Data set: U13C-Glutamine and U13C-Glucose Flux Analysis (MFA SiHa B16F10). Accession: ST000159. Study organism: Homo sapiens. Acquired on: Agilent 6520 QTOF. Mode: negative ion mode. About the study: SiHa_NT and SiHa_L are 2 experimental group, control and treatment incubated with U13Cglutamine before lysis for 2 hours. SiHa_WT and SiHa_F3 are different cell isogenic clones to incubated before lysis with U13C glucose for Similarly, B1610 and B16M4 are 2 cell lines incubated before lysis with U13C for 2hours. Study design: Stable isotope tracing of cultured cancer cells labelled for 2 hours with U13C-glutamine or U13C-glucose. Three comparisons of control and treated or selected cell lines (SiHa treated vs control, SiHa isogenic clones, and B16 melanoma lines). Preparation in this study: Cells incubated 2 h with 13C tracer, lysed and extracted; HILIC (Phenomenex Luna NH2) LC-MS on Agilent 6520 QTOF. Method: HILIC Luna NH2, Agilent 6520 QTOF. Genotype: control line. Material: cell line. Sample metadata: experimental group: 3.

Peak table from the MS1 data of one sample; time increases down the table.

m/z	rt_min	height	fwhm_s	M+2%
428.021	11.29	2.3e3	78	-
291.103	11.29	1.7e3	6	-
59.085	11.29	1.7e3	29	-
548.951	11.29	1.6e3	25	-
484.997	11.29	1.3e3	16	-
790.893	11.29	1.2e3	37	-
568.898	11.29	1.0e3	5	-
248.976	11.31	2.3e3	9	-
999.922	11.31	1.2e3	58	-
870.837	11.31	1.1e3	14	-
926.955	11.31	1.0e3	13	-
668.996	11.33	2.6e3	58	-
608.976	11.33	2.2e3	46	-
732.881	11.33	1.7e3	25	-
386.942	11.33	1.6e3	13	-
848.822	11.33	1.0e3	23	-
820.995	11.34	2.6e3	43	-
455.013	11.34	1.8e3	49	-
778.972	11.34	1.5e3	10	-
204.972	11.34	1.5e3	11	-
638.938	11.34	1.5e3	22	-
844.961	11.34	1.4e3	27	-
770.864	11.34	1.3e3	17	-
339.049	11.34	1.2e3	51	-
622.883	11.34	1.1e3	36	-
235.110	11.34	1.0e3	29	-
670.879	11.34	9.9e2	26	-
220.064	11.36	1.7e3	32	-
537.016	11.36	1.6e3	47	-
600.234	11.36	1.5e3	63	-
523.946	11.36	1.1e3	6	-
615.975	11.36	1.1e3	4	-
696.984	11.38	3.2e3	68	-
291.100	11.38	2.1e3	28	-
692.955	11.38	1.9e3	46	-
60.018	11.38	1.9e3	58	-
466.181	11.38	1.6e3	22	-
234.081	11.38	1.6e3	24	-
353.140	11.38	1.3e3	35	-
642.949	11.38	1.1e3	9	-
